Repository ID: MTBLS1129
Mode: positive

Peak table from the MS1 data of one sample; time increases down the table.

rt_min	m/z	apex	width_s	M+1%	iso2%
3.80	465.012	1.7e4	2	-	-
3.80	612.351	1.5e4	2	-	-
3.80	618.033	1.3e4	2	91	-
3.80	461.269	1.3e4	1	-	-
3.80	569.366	9.6e3	2	-	-
3.80	918.023	8.6e3	2	83	-
3.80	480.766	7.3e3	1	-	-
3.80	455.776	7.3e3	1	-	-
3.80	912.515	2.2e4	2	90	-
3.80	458.540	2.0e4	2	55	-
3.80	633.364	1.5e4	3	82	-
3.80	255.945	1.1e4	3	-	-
3.80	459.513	1.0e4	3	-	-
3.81	475.042	7.1e4	2	44	-
3.81	932.053	6.8e4	2	92	-
3.81	473.806	4.6e4	2	54	-
3.81	470.787	4.4e4	2	43	-
3.81	474.057	4.1e4	2	-	-
3.81	471.037	3.6e4	2	-	-
3.81	469.550	3.5e4	2	44	-
3.81	934.530	2.4e4	2	84	-
3.81	474.779	2.3e4	2	-	-
3.81	476.018	1.9e4	2	-	-
3.81	608.703	1.8e4	2	86	-
3.81	632.706	1.5e4	2	73	-
3.81	470.519	1.2e4	2	-	-
3.81	466.526	1.0e4	2	-	-
3.81	465.791	1.0e4	1	-	-
3.81	634.360	1.0e4	2	-	-
3.81	490.537	9.8e3	1	-	-
3.81	475.793	8.6e3	2	-	-
3.81	490.787	7.8e3	1	-	-
3.81	940.544	6.7e3	2	-	-
3.82	620.053	6.2e4	2	93	-
3.82	475.292	5.9e4	2	-	-
3.82	476.283	4.1e4	1	37	-
3.82	469.799	3.4e4	2	-	-
3.82	621.703	2.5e4	2	87	-
3.82	648.040	1.4e4	2	82	-
3.82	630.686	1.3e4	1	-	-
